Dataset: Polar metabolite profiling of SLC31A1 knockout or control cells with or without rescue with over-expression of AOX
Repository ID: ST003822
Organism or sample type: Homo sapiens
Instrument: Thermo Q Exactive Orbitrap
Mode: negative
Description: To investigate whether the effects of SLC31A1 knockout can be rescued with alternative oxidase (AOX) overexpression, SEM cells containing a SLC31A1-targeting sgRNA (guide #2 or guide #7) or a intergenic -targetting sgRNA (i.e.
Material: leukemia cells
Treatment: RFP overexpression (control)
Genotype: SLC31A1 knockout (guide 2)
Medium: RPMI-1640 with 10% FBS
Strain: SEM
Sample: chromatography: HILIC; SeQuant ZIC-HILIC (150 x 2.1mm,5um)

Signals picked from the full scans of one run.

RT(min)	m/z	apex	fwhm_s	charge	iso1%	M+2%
5.51	260.014	2.9e5	7	-	-	-
5.52	257.875	1.5e6	13	-	-	-
5.52	159.030	1.0e6	21	-	-	-
5.52	261.974	1.0e6	15	-	-	-
5.52	222.982	8.7e5	7	-	-	-
5.52	277.990	8.6e5	7	-	-	-
5.52	277.009	4.8e5	16	-	-	-
5.57	90.028	1.1e6	22	-	-	-
5.57	135.030	5.1e5	16	-	-	-
5.59	307.015	6.6e5	10	-	-	-
5.59	153.946	4.6e5	21	-	-	-
5.61	306.956	6.0e5	12	-	-	-
5.61	189.992	5.9e5	7	-	-	-
5.61	234.985	4.9e5	9	-	-	-
5.61	176.984	4.3e5	7	-	-	-
5.64	167.988	5.7e5	21	-	-	-
5.64	205.974	5.6e5	6	-	-	-
5.64	212.018	5.5e5	7	-	-	-
5.64	257.865	5.2e5	14	-	-	-
5.64	273.999	3.9e5	10	-	-	-
5.64	88.107	3.5e5	9	-	-	-
5.66	152.984	8.3e5	10	-	-	-
5.66	71.014	6.7e5	21	-	-	-
5.66	352.981	5.8e5	25	-	-	-
5.69	106.996	1.5e6	7	-	-	-
5.69	257.874	1.2e6	16	-	-	-
5.69	152.985	8.7e5	18	-	-	-
5.69	415.010	5.9e5	10	-	-	-
5.69	310.977	3.3e5	9	-	-	-
5.71	303.957	2.6e5	9	-	-	-
5.71	232.993	1.1e6	6	-	-	-
5.71	76.748	3.4e5	13	-	-	-
5.73	394.744	1.1e6	6	-	-	-
5.73	277.992	1.0e6	50	-	-	-
5.74	102.020	1.2e6	24	-	-	-
5.76	80.965	6.7e5	6	-	-	-
5.76	83.014	6.3e5	21	-	-	-
5.76	202.987	5.7e5	13	-	-	-
5.79	822.915	6.0e5	9	-	-	-
5.79	409.045	3.5e5	21	-	-	-
5.81	394.761	1.5e6	16	-	-	-
5.81	261.974	9.1e5	13	-	-	-
5.81	391.034	8.3e5	21	-	-	-
5.83	307.015	4.5e5	35	-	-	-
5.84	85.030	1.0e6	29	-	-	-
5.84	201.021	6.6e5	13	-	-	-
5.85	395.036	1.4e6	15	-	-	-
5.85	396.022	6.5e5	55	-	-	-
5.85	587.996	3.1e5	18	-	-	-
5.86	145.014	1.3e6	47	-	-	-
5.86	108.003	5.3e5	6	-	-	-
5.86	139.985	5.2e5	18	-	-	-
5.86	228.951	5.0e5	22	-	-	-
5.86	399.960	2.7e5	12	-	-	-
5.86	310.977	2.4e5	7	-	-	-
5.88	395.049	6.3e5	16	-	-	-
5.88	229.962	2.0e5	13	-	-	-
5.88	586.993	1.4e6	45	-	-	-
5.88	87.997	7.1e5	13	-	-	-
5.88	760.970	5.0e5	6	-	-	-
5.88	167.988	4.5e5	12	-	-	-
5.88	277.009	3.6e5	9	-	-	-
5.90	395.190	6.5e5	9	-	-	-
5.90	303.957	1.8e5	7	-	-	-
5.91	154.015	6.3e5	40	-	-	-
5.91	149.998	5.5e5	7	-	-	-
5.91	165.041	4.1e5	10	-	-	-
5.91	353.975	3.3e5	14	-	-	-
5.91	111.994	2.9e5	6	-	-	-
5.93	153.992	1.4e6	12	-	-	-
5.93	121.030	7.9e5	32	-	-	-
5.93	795.941	5.3e5	18	-	-	-
5.93	130.023	4.8e5	15	-	-	-
5.93	232.993	4.6e5	15	-	-	-
5.95	394.882	8.1e5	17	-	-	-
5.96	153.992	1.5e6	21	-	-	-
5.96	258.091	7.8e5	15	-	-	-
5.96	152.985	7.3e5	12	-	-	-
5.96	164.018	5.7e5	12	-	-	-
5.96	415.010	3.6e5	11	-	-	-
5.96	123.009	3.6e5	7	-	-	-
5.96	287.041	3.3e5	9	-	-	-
5.96	137.036	3.1e5	7	-	-	-
5.98	395.756	2.4e5	9	-	-	-
5.98	90.028	1.1e6	41	-	-	-
5.98	105.019	2.9e5	15	-	-	-
5.98	379.979	2.4e5	7	-	-	-
6.01	759.974	7.7e5	16	1	42	-
6.01	258.977	3.9e5	6	-	-	-
6.03	277.996	7.0e5	10	-	-	-
6.03	134.007	5.4e5	22	-	-	-
6.03	822.914	5.0e5	7	-	-	-
6.03	286.920	3.9e5	4	-	-	-
6.03	625.953	2.8e5	7	-	-	-
6.06	149.998	3.8e5	7	-	-	-
6.06	182.995	3.3e5	7	-	-	-
6.06	230.995	3.1e5	7	-	-	-
6.06	307.128	2.7e5	10	-	-	-
6.06	365.975	2.6e5	9	-	-	-
6.06	273.999	2.5e5	3	-	-	-
6.08	458.909	4.2e5	29	-	-	-
6.08	429.936	3.1e5	31	-	-	-
6.08	351.011	1.9e5	12	-	-	-
6.08	152.985	6.9e5	6	-	-	-
6.08	157.124	2.3e5	10	-	-	-
6.11	258.977	4.8e5	6	-	-	-
6.11	153.067	4.4e5	7	-	-	-
6.11	76.748	2.5e5	12	-	-	-
6.13	307.003	7.2e5	10	-	-	-
6.13	394.747	7.0e5	7	-	-	-
6.13	259.970	5.5e5	16	-	-	-
6.13	156.001	4.1e5	19	-	-	-
6.13	123.057	3.6e5	7	-	-	-
6.13	283.264	2.9e5	24	-	-	-
6.13	153.946	2.8e5	9	-	-	-
6.15	306.957	4.8e5	18	-	-	-
6.15	229.962	2.0e5	6	-	-	-
6.15	152.985	7.8e5	7	-	-	-
6.15	261.974	7.6e5	6	-	-	-
6.15	257.874	6.6e5	12	-	-	-
6.15	214.987	4.4e5	10	-	-	-
6.15	136.040	3.4e5	6	-	-	-
6.17	394.761	1.1e6	12	-	-	-
6.18	352.981	3.5e5	7	-	-	-
6.18	88.106	3.0e5	7	-	-	-
6.20	306.843	2.8e5	6	-	-	-
6.22	395.050	8.5e5	30	-	-	-
6.23	106.996	8.5e5	7	-	-	-
6.23	87.997	7.3e5	12	-	-	-
6.23	307.003	7.0e5	6	-	-	-
6.23	154.996	5.7e5	21	-	-	-
6.23	124.987	3.8e5	10	-	-	-
6.23	307.129	2.7e5	6	-	-	-
6.23	98.994	2.5e5	13	-	-	-
6.23	379.979	2.3e5	9	-	-	-
6.25	395.176	1.2e6	9	-	-	-
6.25	112.988	1.1e6	21	-	-	-
6.25	83.014	3.3e5	7	-	-	-
6.25	257.868	3.1e5	4	-	-	-
6.28	277.996	6.4e5	15	-	-	-
6.28	94.996	5.1e5	19	-	-	-
6.28	167.988	4.1e5	28	-	-	-
6.28	154.048	2.8e5	12	-	-	-
6.28	273.999	1.9e5	10	-	-	-
6.32	395.036	1.5e6	10	-	-	-
6.32	257.959	7.8e5	9	-	-	-
6.32	396.909	4.5e5	13	-	-	-
6.32	257.945	2.9e5	4	-	-	-
6.32	399.967	2.6e5	12	-	-	-
6.33	306.967	8.6e5	6	-	-	-
6.33	152.985	7.4e5	10	-	-	-
6.33	416.947	7.3e5	40	-	-	-
6.33	307.004	6.2e5	7	-	-	-
6.33	257.873	5.2e5	22	-	-	-
6.35	156.996	3.3e5	15	-	-	-
6.38	258.091	6.5e5	24	-	-	-
6.38	244.007	3.2e5	12	-	-	-
6.38	163.025	3.1e5	10	-	-	-
6.38	396.175	2.3e5	25	-	-	-
6.40	822.915	3.4e5	7	-	-	-
6.40	352.981	2.8e5	6	-	-	-
6.43	257.995	1.4e6	6	-	-	-
6.43	795.941	4.1e5	7	-	-	-
6.43	88.107	3.7e5	22	-	-	-
6.43	149.998	3.0e5	7	-	-	-
6.45	214.987	3.1e5	6	-	-	-
6.47	394.897	1.2e6	21	-	-	-
6.49	395.036	1.2e6	11	-	-	-
6.49	307.015	3.4e5	19	-	-	-
6.50	152.985	8.3e5	12	-	-	-
6.50	106.996	6.5e5	9	-	-	-
6.50	248.974	3.3e5	7	-	-	-
6.50	261.974	2.6e5	6	-	-	-
6.50	307.129	2.3e5	15	-	-	-
6.52	396.909	3.3e5	7	-	-	-
6.52	395.941	6.1e5	6	-	-	-
6.52	108.004	4.6e5	7	-	-	-
6.54	395.065	3.7e5	15	-	-	-
6.54	399.960	2.5e5	12	-	-	-
6.54	270.042	2.0e5	8	-	-	-
6.55	307.002	4.8e5	7	-	-	-
6.55	164.018	2.5e5	7	-	-	-
6.57	394.883	5.3e5	9	-	-	-
6.57	153.993	9.2e5	7	-	-	-
6.60	395.000	1.2e6	18	-	-	-
6.60	394.754	1.1e6	5	-	-	-
6.60	154.048	1.9e5	22	-	-	-
6.60	151.994	1.7e5	19	-	-	-
6.62	277.009	2.4e5	26	-	-	-
6.62	625.954	1.7e5	4	-	-	-
6.62	812.924	1.3e6	36	-	-	-
6.62	152.985	6.6e5	18	-	-	-
6.62	87.997	6.2e5	10	-	-	-
6.62	307.004	5.6e5	7	-	-	-
6.62	217.021	4.5e5	33	-	-	-
6.62	795.943	3.4e5	13	-	-	-
6.62	200.998	2.3e5	9	-	-	-
6.65	156.001	4.4e5	6	-	-	-
6.65	154.003	4.3e5	7	-	-	-
6.65	138.988	2.4e5	9	-	-	-
